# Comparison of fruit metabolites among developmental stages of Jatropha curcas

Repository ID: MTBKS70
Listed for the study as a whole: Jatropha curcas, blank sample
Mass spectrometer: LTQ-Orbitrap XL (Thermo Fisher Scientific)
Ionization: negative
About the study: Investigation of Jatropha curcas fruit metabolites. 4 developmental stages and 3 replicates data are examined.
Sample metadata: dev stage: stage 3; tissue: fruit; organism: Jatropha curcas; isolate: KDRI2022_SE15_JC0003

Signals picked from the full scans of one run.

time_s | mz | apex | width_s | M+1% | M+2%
1078 | 1414.159 | 1.0e5 | 11 | 77 | -
1080 | 564.056 | 5.2e5 | 7 | 51 | -
1080 | 541.053 | 4.9e5 | 9 | 53 | -
1080 | 1083.114 | 2.2e5 | 7 | 48 | -
1080 | 716.066 | 1.5e5 | 9 | 82 | -
1080 | 833.356 | 1.3e5 | 46 | - | -
1080 | 998.175 | 1.3e5 | 12 | 58 | -
1080 | 467.035 | 1.1e5 | 11 | 46 | -
1080 | 1050.291 | 9.1e4 | 23 | - | -
1080 | 491.045 | 8.3e4 | 11 | - | -
1082 | 1011.253 | 1.5e5 | 11 | 58 | -
1082 | 567.032 | 1.5e5 | 19 | - | -
1082 | 765.186 | 1.4e5 | 9 | 55 | -
1082 | 208.063 | 1.1e5 | 35 | - | -
1082 | 225.067 | 1.0e5 | 11 | - | -
1082 | 869.035 | 9.5e4 | 11 | - | -
1082 | 645.035 | 8.0e4 | 11 | - | -
1084 | 401.108 | 3.4e5 | 9 | 19 | -
1084 | 379.160 | 9.6e4 | 9 | - | -
1084 | 949.187 | 8.3e4 | 14 | - | -
1084 | 728.269 | 7.7e4 | 11 | - | -
1085 | 425.165 | 6.9e5 | 9 | 18 | -
1085 | 931.175 | 2.1e5 | 11 | 47 | -
1085 | 681.093 | 2.0e5 | 9 | - | -
1085 | 1135.072 | 1.9e5 | 23 | 58 | 26
1085 | 795.077 | 1.5e5 | 11 | 88 | -
1085 | 671.064 | 1.4e5 | 9 | - | -
1085 | 242.051 | 1.2e5 | 41 | - | -
1085 | 1154.087 | 1.1e5 | 30 | - | -
1085 | 415.137 | 7.2e4 | 7 | - | -
1085 | 558.028 | 6.7e4 | 19 | 41 | -
1087 | 950.088 | 1.7e5 | 10 | - | -
1087 | 491.176 | 1.5e5 | 9 | - | -
1087 | 958.563 | 1.1e5 | 26 | 65 | -
1089 | 793.186 | 5.1e5 | 9 | 65 | -
1089 | 461.165 | 1.7e5 | 9 | - | -
1089 | 576.038 | 1.5e5 | 21 | - | -
1089 | 403.123 | 9.5e4 | 7 | - | -
1089 | 357.118 | 9.3e4 | 7 | - | -
1089 | 589.118 | 8.8e4 | 19 | - | -
1089 | 885.243 | 7.4e4 | 9 | - | -
1091 | 732.061 | 3.2e5 | 12 | 53 | -
1091 | 257.175 | 7.6e4 | 62 | - | -
1091 | 1155.088 | 6.6e4 | 17 | - | -
1092 | 930.259 | 3.6e5 | 14 | 51 | 14
1092 | 769.197 | 2.5e5 | 10 | 50 | -
1092 | 617.126 | 1.9e5 | 12 | 43 | 40
1092 | 179.058 | 1.7e5 | 19 | - | -
1092 | 199.061 | 1.4e5 | 9 | - | -
1092 | 1072.300 | 1.3e5 | 12 | 56 | -
1092 | 759.168 | 9.9e4 | 10 | - | -
1092 | 417.139 | 9.4e4 | 7 | - | -
1092 | 958.061 | 8.7e4 | 28 | 81 | -
1092 | 477.048 | 7.0e4 | 7 | - | -
1092 | 943.161 | 6.6e4 | 9 | - | -
1094 | 672.319 | 3.5e5 | 7 | - | -
1094 | 801.119 | 1.4e5 | 12 | - | -
1094 | 339.108 | 8.9e4 | 7 | - | -
1094 | 803.115 | 8.9e4 | 14 | - | -
1094 | 649.137 | 7.6e4 | 10 | - | -
1094 | 461.108 | 6.8e4 | 10 | - | -
1096 | 562.041 | 4.7e5 | 9 | 58 | -
1096 | 1163.307 | 3.8e5 | 12 | 57 | 25
1096 | 577.134 | 3.8e5 | 10 | 36 | 17
1096 | 1113.124 | 3.6e5 | 9 | 52 | 15
1096 | 1218.358 | 2.4e5 | 10 | 58 | 36
1096 | 905.225 | 1.6e5 | 10 | 43 | 23
1096 | 1089.218 | 1.4e5 | 9 | - | -
1096 | 644.145 | 1.1e5 | 12 | - | -
1096 | 1451.406 | 8.9e4 | 7 | 70 | -
1096 | 225.070 | 7.3e4 | 12 | - | -
1096 | 491.118 | 6.7e4 | 10 | - | -
1098 | 1010.658 | 1.9e5 | 7 | - | -
1098 | 556.059 | 1.7e5 | 9 | 35 | -
1098 | 553.035 | 9.8e4 | 10 | - | -
1098 | 1010.157 | 8.9e4 | 9 | - | -
1098 | 627.170 | 8.1e4 | 10 | - | -
1098 | 1091.215 | 7.5e4 | 10 | - | -
1098 | 891.196 | 7.3e4 | 9 | - | -
1098 | 523.165 | 6.9e4 | 9 | - | -
1099 | 472.064 | 1.5e5 | 9 | - | -
1099 | 526.020 | 1.2e5 | 9 | - | -
1099 | 764.166 | 1.1e5 | 12 | - | -
1099 | 1133.057 | 1.0e5 | 10 | 59 | -
1099 | 907.249 | 9.6e4 | 9 | - | -
1099 | 598.033 | 8.2e4 | 8 | - | -
1099 | 581.165 | 7.5e4 | 14 | - | -
1099 | 685.015 | 7.0e4 | 9 | 91 | -
1101 | 566.025 | 3.0e5 | 10 | 44 | -
1101 | 785.197 | 2.2e5 | 7 | - | -
1101 | 656.056 | 2.2e5 | 7 | - | -
1101 | 674.201 | 2.1e5 | 9 | - | -
1101 | 1151.568 | 1.6e5 | 7 | - | -
1101 | 1433.141 | 1.3e5 | 10 | 84 | -
1101 | 1018.244 | 1.1e5 | 7 | - | -
1101 | 293.124 | 1.1e5 | 7 | - | -
1101 | 557.019 | 9.0e4 | 9 | - | -
1101 | 749.585 | 8.6e4 | 8 | - | -
1101 | 499.083 | 8.6e4 | 7 | - | -
1101 | 708.088 | 8.4e4 | 17 | 68 | -
1101 | 665.062 | 8.4e4 | 9 | 55 | -
1101 | 1207.347 | 8.1e4 | 8 | 101 | 40
1101 | 199.081 | 7.9e4 | 54 | - | -
1101 | 361.069 | 7.7e4 | 7 | - | -
1101 | 658.053 | 7.6e4 | 7 | - | -
1103 | 716.067 | 3.9e5 | 8 | 69 | -
1103 | 663.192 | 3.7e5 | 8 | - | -
1103 | 495.113 | 2.0e5 | 8 | - | -
1103 | 699.082 | 1.9e5 | 12 | 64 | -
1103 | 900.065 | 1.2e5 | 7 | - | -
1104 | 774.187 | 6.9e5 | 8 | 43 | 9
1104 | 755.275 | 1.9e5 | 7 | 43 | -
1104 | 345.061 | 7.4e4 | 17 | - | -
1104 | 814.211 | 7.4e4 | 19 | - | -
1104 | 511.108 | 7.4e4 | 13 | - | -
1106 | 744.080 | 4.0e5 | 8 | 68 | -
1106 | 447.150 | 3.6e5 | 12 | 21 | -
1106 | 913.129 | 2.3e5 | 10 | 88 | -
1106 | 1203.297 | 2.1e5 | 7 | 85 | -
1106 | 787.207 | 1.9e5 | 7 | - | -
1106 | 1489.166 | 1.3e5 | 7 | 79 | -
1106 | 1119.078 | 1.0e5 | 10 | 80 | -
1106 | 877.137 | 9.1e4 | 12 | 77 | -
1108 | 739.244 | 3.0e5 | 8 | 36 | -
1108 | 119.050 | 3.0e5 | 10 | - | -
1108 | 697.173 | 2.6e5 | 8 | 41 | -
1108 | 1082.179 | 1.6e5 | 7 | 110 | -
1108 | 1169.279 | 1.1e5 | 7 | - | -
1108 | 713.148 | 8.9e4 | 8 | 41 | -
1108 | 155.035 | 8.3e4 | 10 | - | -
1108 | 561.056 | 7.0e4 | 8 | - | -
1108 | 704.211 | 6.6e4 | 10 | - | -
1109 | 506.142 | 7.7e5 | 7 | 42 | -
1109 | 557.061 | 6.3e5 | 12 | 22 | 57
1109 | 662.130 | 5.3e5 | 8 | 52 | -
1109 | 337.100 | 4.3e5 | 10 | - | -
1109 | 1013.291 | 4.2e5 | 8 | 59 | -
1109 | 1167.418 | 4.2e5 | 12 | 46 | 20
1109 | 173.045 | 4.1e5 | 12 | - | -
1109 | 337.083 | 3.5e5 | 8 | - | -
1109 | 831.179 | 2.7e5 | 7 | 88 | -
1109 | 675.693 | 2.4e5 | 7 | - | -
1109 | 400.088 | 2.4e5 | 14 | - | -
1109 | 337.103 | 2.4e5 | 8 | - | -
1109 | 951.487 | 2.1e5 | 12 | 53 | -
1109 | 1000.730 | 2.1e5 | 7 | - | -
1109 | 1437.777 | 1.9e5 | 14 | 87 | 47
1109 | 373.069 | 1.7e5 | 12 | - | -
1109 | 337.079 | 1.6e5 | 12 | - | -
1109 | 435.060 | 1.5e5 | 12 | - | -
1109 | 499.145 | 1.3e5 | 12 | - | -
1109 | 427.087 | 1.3e5 | 12 | - | -
1109 | 163.037 | 1.2e5 | 10 | - | -
1109 | 405.080 | 1.2e5 | 15 | - | -
1109 | 493.079 | 1.2e5 | 10 | 61 | -
1109 | 461.035 | 1.1e5 | 12 | - | -
1109 | 337.076 | 1.0e5 | 8 | - | -
1109 | 1156.717 | 9.1e4 | 7 | - | -
1109 | 725.265 | 9.1e4 | 7 | - | -
1109 | 821.176 | 8.0e4 | 7 | - | -
1109 | 337.117 | 7.2e4 | 7 | - | -
1109 | 383.098 | 6.9e4 | 12 | - | -
1111 | 631.056 | 7.5e5 | 19 | 33 | -
1111 | 225.057 | 1.6e5 | 17 | - | -
1111 | 998.176 | 1.4e5 | 19 | 57 | -
1111 | 685.043 | 8.3e4 | 20 | - | -
1111 | 901.111 | 6.9e4 | 12 | 74 | -
1111 | 992.642 | 6.7e4 | 7 | - | -
1113 | 654.040 | 4.1e5 | 9 | 51 | -
1113 | 823.089 | 7.2e4 | 7 | 88 | -
1114 | 1153.258 | 3.4e5 | 9 | 72 | 26
1114 | 576.126 | 1.8e5 | 9 | 54 | -
1114 | 175.061 | 1.2e5 | 9 | - | -
1116 | 950.088 | 2.0e5 | 10 | - | -
1116 | 694.566 | 7.7e4 | 9 | 48 | -
1118 | 215.032 | 3.0e5 | 38 | - | -
1118 | 609.144 | 2.7e5 | 10 | 33 | -
1118 | 775.087 | 1.8e5 | 18 | 96 | -
1118 | 387.165 | 1.8e5 | 16 | 19 | -
1118 | 305.077 | 1.7e5 | 10 | - | -
1118 | 529.168 | 1.7e5 | 38 | - | -
1118 | 833.357 | 9.3e4 | 28 | - | -
1118 | 835.083 | 8.2e4 | 12 | - | -
1118 | 766.081 | 7.7e4 | 24 | 99 | -
1120 | 784.093 | 3.8e5 | 19 | 69 | -
1120 | 1147.690 | 1.4e5 | 46 | - | -
1120 | 655.150 | 1.0e5 | 9 | - | -
1121 | 791.093 | 2.6e5 | 18 | 29 | -
1121 | 827.202 | 2.2e5 | 23 | 37 | -
1121 | 404.149 | 1.3e5 | 16 | - | -
1121 | 225.058 | 1.3e5 | 7 | - | -
1121 | 863.102 | 1.2e5 | 12 | 112 | -
1121 | 665.061 | 7.7e4 | 12 | - | -
1121 | 386.038 | 6.9e4 | 14 | - | -
1123 | 697.210 | 7.9e5 | 40 | 36 | -
1123 | 568.070 | 7.6e5 | 46 | 25 | 68
1123 | 1145.684 | 5.5e5 | 44 | - | -
1123 | 773.082 | 3.9e5 | 16 | 35 | -
1123 | 1178.427 | 3.6e5 | 38 | 55 | 19
1123 | 891.197 | 2.3e5 | 9 | 68 | -
1123 | 1319.647 | 1.6e5 | 35 | 66 | 60
1123 | 1448.787 | 1.5e5 | 36 | 88 | -
1123 | 395.110 | 1.5e5 | 45 | - | -
1123 | 566.025 | 1.2e5 | 16 | - | -
1123 | 694.227 | 1.1e5 | 7 | - | -
1123 | 571.046 | 1.1e5 | 23 | 58 | -
1123 | 322.122 | 1.1e5 | 40 | - | -
1123 | 776.091 | 7.5e4 | 23 | - | -
1125 | 732.061 | 2.5e5 | 29 | - | -
1125 | 384.078 | 1.4e5 | 38 | - | -
1125 | 1049.288 | 1.3e5 | 39 | - | -
1125 | 225.067 | 9.6e4 | 40 | - | -
1125 | 568.041 | 8.6e4 | 14 | - | -
1125 | 577.514 | 6.9e4 | 19 | - | -
1127 | 409.186 | 5.4e5 | 9 | 19 | -
1127 | 349.019 | 2.3e5 | 12 | 24 | -
1127 | 648.059 | 1.8e5 | 11 | 55 | -
1127 | 399.092 | 1.4e5 | 9 | - | -
1127 | 353.087 | 1.3e5 | 7 | - | -
1127 | 413.097 | 1.1e5 | 9 | 48 | -
1127 | 492.035 | 1.1e5 | 19 | - | -
1127 | 1037.072 | 9.5e4 | 14 | 129 | -
1127 | 317.040 | 6.8e4 | 11 | - | -
1129 | 528.164 | 7.1e5 | 38 | - | -
1129 | 1297.126 | 1.3e5 | 12 | 54 | -
1129 | 756.592 | 1.2e5 | 16 | 64 | -
1129 | 593.149 | 1.1e5 | 7 | - | -
1129 | 567.033 | 8.7e4 | 14 | - | -
1129 | 1019.061 | 8.4e4 | 14 | 98 | -
1129 | 1003.088 | 7.8e4 | 12 | - | -
1129 | 865.295 | 7.5e4 | 40 | - | -
1130 | 477.048 | 3.0e5 | 9 | 34 | -
1130 | 1147.073 | 2.6e5 | 19 | 69 | 17
1130 | 1135.073 | 2.2e5 | 11 | 58 | -
1130 | 955.103 | 2.1e5 | 9 | 44 | -
1130 | 692.093 | 2.0e5 | 12 | 65 | -
1130 | 359.134 | 1.2e5 | 9 | - | -
1130 | 217.030 | 1.1e5 | 24 | - | -
1130 | 1165.585 | 1.1e5 | 12 | 31 | -
1130 | 441.931 | 1.1e5 | 16 | - | -
1130 | 565.155 | 8.4e4 | 10 | - | -
1130 | 733.065 | 7.6e4 | 19 | - | -
1130 | 435.223 | 7.1e4 | 11 | - | -
1130 | 600.026 | 6.7e4 | 14 | - | -
1132 | 551.038 | 4.9e5 | 19 | 39 | -
1132 | 604.113 | 3.6e5 | 9 | 65 | -
1132 | 962.496 | 1.4e5 | 36 | - | -
1132 | 1103.083 | 1.2e5 | 24 | 64 | -
1132 | 564.028 | 1.1e5 | 15 | 54 | -
1132 | 663.064 | 8.5e4 | 24 | 55 | -
1132 | 451.022 | 7.2e4 | 11 | 31 | -
1132 | 1143.099 | 7.1e4 | 21 | 58 | -
1134 | 465.019 | 2.5e5 | 15 | 41 | -
1134 | 542.033 | 1.2e5 | 14 | - | -
1134 | 1129.061 | 8.5e4 | 15 | 62 | -
1136 | 447.150 | 3.9e5 | 7 | 13 | -
1136 | 615.111 | 3.1e5 | 12 | 35 | 28
1136 | 675.191 | 1.6e5 | 15 | 40 | -
1136 | 474.024 | 1.2e5 | 26 | 81 | -
1136 | 642.130 | 8.9e4 | 10 | - | -
1136 | 699.205 | 7.1e4 | 48 | - | -
1137 | 625.139 | 5.2e5 | 10 | 28 | -
1137 | 928.242 | 4.2e5 | 10 | 46 | -
1137 | 799.103 | 2.7e5 | 10 | 38 | 57
1137 | 1159.275 | 2.4e5 | 10 | 59 | 23
1137 | 1265.135 | 1.2e5 | 8 | 55 | -
1137 | 718.072 | 8.1e4 | 10 | - | -
1139 | 1137.088 | 1.4e5 | 24 | 56 | -
1139 | 632.064 | 1.3e5 | 10 | 48 | -
1139 | 379.066 | 9.9e4 | 10 | - | -
1139 | 696.077 | 8.2e4 | 8 | - | -
1139 | 428.184 | 8.0e4 | 22 | - | -
1139 | 819.088 | 7.8e4 | 31 | 59 | -
1140 | 325.048 | 5.1e5 | 12 | 18 | 28
1140 | 352.067 | 2.5e5 | 10 | - | -
1140 | 469.134 | 2.0e5 | 8 | 17 | -
1140 | 577.046 | 1.9e5 | 10 | 64 | -
1140 | 1109.594 | 1.8e5 | 7 | - | -
1140 | 245.081 | 1.8e5 | 10 | - | -
1140 | 355.103 | 1.4e5 | 8 | - | -
1140 | 1465.131 | 1.1e5 | 14 | 40 | 40
1140 | 381.176 | 1.0e5 | 7 | - | -
1140 | 1011.252 | 1.0e5 | 8 | - | -
1140 | 699.081 | 9.4e4 | 7 | - | -
1140 | 1137.590 | 8.5e4 | 7 | 90 | -
1140 | 513.034 | 8.2e4 | 8 | - | -
1142 | 467.035 | 1.1e5 | 12 | - | -
1142 | 562.040 | 7.9e4 | 12 | - | -
1142 | 674.201 | 6.9e4 | 7 | - | -
1142 | 289.059 | 6.7e4 | 15 | - | -
1144 | 987.093 | 5.2e5 | 15 | 49 | 12
1144 | 720.157 | 3.8e5 | 9 | 69 | -
1144 | 375.092 | 3.2e5 | 7 | - | -
1144 | 329.087 | 1.9e5 | 9 | - | -
1144 | 657.181 | 1.8e5 | 7 | - | -
1144 | 611.160 | 1.7e5 | 19 | - | -
1144 | 969.084 | 1.5e5 | 18 | 46 | -
1144 | 493.043 | 1.5e5 | 13 | 41 | -
1144 | 678.196 | 9.4e4 | 7 | - | -
1146 | 725.207 | 2.9e5 | 10 | 40 | -
1146 | 321.025 | 2.4e5 | 30 | - | -
1146 | 915.254 | 2.1e5 | 7 | - | -
1146 | 869.248 | 1.8e5 | 10 | 50 | -
1146 | 484.038 | 1.2e5 | 35 | 47 | -
1146 | 577.134 | 1.1e5 | 9 | - | -
1146 | 572.064 | 1.1e5 | 35 | - | -
1146 | 1051.284 | 8.4e4 | 41 | 50 | -
1147 | 735.213 | 2.2e5 | 7 | - | -
1147 | 199.082 | 7.1e4 | 42 | - | -
1149 | 193.050 | 6.4e5 | 10 | - | -
1149 | 498.124 | 6.0e5 | 8 | 24 | -
1149 | 271.061 | 3.4e5 | 8 | 15 | -
1149 | 525.124 | 1.5e5 | 10 | 30 | -
1149 | 549.121 | 1.4e5 | 8 | - | -
1149 | 659.091 | 1.4e5 | 8 | - | -
1149 | 533.096 | 1.2e5 | 8 | - | -
1149 | 716.212 | 8.7e4 | 7 | - | -
1149 | 173.045 | 8.1e4 | 18 | - | -
1149 | 225.054 | 7.6e4 | 48 | - | -
1149 | 1015.270 | 7.2e4 | 9 | 62 | -
1151 | 137.024 | 4.8e5 | 8 | - | -
1151 | 1220.373 | 2.1e5 | 8 | - | -
1151 | 297.098 | 1.1e5 | 10 | - | -
1151 | 481.147 | 1.0e5 | 8 | - | -
1151 | 1099.110 | 9.2e4 | 8 | - | -
1151 | 525.160 | 8.3e4 | 8 | - | -
1152 | 482.022 | 4.7e5 | 8 | 39 | -
1152 | 427.181 | 4.5e5 | 10 | - | -
1152 | 1071.223 | 2.7e5 | 8 | 68 | -
1152 | 723.191 | 2.4e5 | 8 | 35 | -
1152 | 435.113 | 2.0e5 | 6 | - | -
1152 | 387.165 | 1.7e5 | 8 | - | -
1152 | 1003.197 | 1.7e5 | 6 | 57 | -
1152 | 540.046 | 1.5e5 | 11 | 40 | -
1152 | 827.202 | 8.2e4 | 6 | - | -
1152 | 1176.128 | 7.0e4 | 6 | 114 | -
1154 | 671.065 | 6.7e5 | 8 | 28 | 28
1154 | 1387.209 | 2.7e5 | 10 | 89 | 30
1154 | 958.062 | 1.8e5 | 10 | 85 | -
1154 | 698.084 | 1.4e5 | 6 | - | -
1154 | 572.054 | 1.1e5 | 8 | 59 | -
1154 | 563.140 | 9.4e4 | 8 | - | -
1156 | 465.067 | 4.0e5 | 8 | - | -
1156 | 317.040 | 3.5e5 | 8 | - | -
1156 | 984.196 | 3.5e5 | 8 | 59 | -
1156 | 681.093 | 2.4e5 | 8 | - | -
1156 | 855.057 | 2.4e5 | 8 | 34 | 69
1156 | 774.086 | 1.0e5 | 8 | - | -
1156 | 899.260 | 8.0e4 | 10 | - | -
1157 | 511.145 | 3.4e5 | 8 | - | -
1157 | 1169.140 | 2.0e5 | 8 | 114 | -
1157 | 465.139 | 1.8e5 | 8 | - | -
1157 | 493.192 | 1.1e5 | 6 | - | -
1157 | 1434.103 | 1.0e5 | 10 | 122 | -
1159 | 1171.042 | 1.9e5 | 17 | 49 | -
1159 | 1300.182 | 1.9e5 | 17 | - | -
1159 | 951.156 | 1.4e5 | 15 | - | -
1159 | 965.086 | 1.2e5 | 11 | - | -
1159 | 1480.796 | 1.1e5 | 5 | - | -
1159 | 1481.136 | 1.0e5 | 7 | - | -
1159 | 835.083 | 9.9e4 | 12 | - | -
1159 | 1127.632 | 9.2e4 | 7 | - | -
1159 | 1041.069 | 9.2e4 | 18 | 52 | -
1159 | 565.064 | 8.5e4 | 18 | - | -
1159 | 962.063 | 7.7e4 | 12 | - | -
1159 | 586.517 | 7.6e4 | 17 | - | -
1159 | 1302.185 | 7.1e4 | 23 | - | -
1159 | 951.272 | 7.0e4 | 7 | - | -
1160 | 951.117 | 4.6e5 | 15 | - | -
1160 | 952.039 | 2.8e5 | 13 | 34 | -
1160 | 950.996 | 2.0e5 | 13 | 57 | -
1160 | 951.178 | 1.3e5 | 17 | 51 | -
1160 | 791.094 | 1.3e5 | 12 | 36 | -
1160 | 890.196 | 1.3e5 | 20 | 96 | -
1160 | 1481.463 | 8.3e4 | 7 | - | -
1160 | 983.098 | 8.2e4 | 10 | - | -
1160 | 950.940 | 8.0e4 | 18 | 103 | -
1160 | 1174.043 | 6.8e4 | 20 | - | -
1162 | 934.065 | 2.2e5 | 12 | 33 | -
1162 | 952.022 | 1.6e5 | 10 | - | -
1162 | 498.035 | 1.2e5 | 13 | - | -
1164 | 951.103 | 5.8e5 | 20 | 58 | -
1164 | 951.128 | 2.7e5 | 13 | 40 | -
1164 | 951.145 | 1.9e5 | 13 | 49 | -
1164 | 1418.110 | 1.7e5 | 10 | 169 | -
1164 | 950.985 | 1.7e5 | 13 | 66 | -
1164 | 951.223 | 1.2e5 | 10 | - | -
1164 | 951.988 | 1.0e5 | 12 | - | -
1164 | 950.925 | 9.8e4 | 15 | 50 | -
1164 | 950.908 | 8.9e4 | 12 | 106 | -
1164 | 962.565 | 8.1e4 | 12 | - | -
1164 | 950.875 | 6.6e4 | 10 | 140 | -
1166 | 951.032 | 4.6e5 | 17 | - | -
1166 | 466.529 | 4.5e5 | 17 | - | -
1166 | 950.964 | 1.7e5 | 13 | 37 | -
1166 | 951.190 | 1.4e5 | 17 | 50 | -
1166 | 1300.681 | 9.3e4 | 20 | 152 | -
1166 | 453.038 | 8.2e4 | 43 | - | -
1166 | 1438.603 | 8.1e4 | 12 | - | -
1167 | 1125.627 | 3.6e5 | 15 | 108 | -
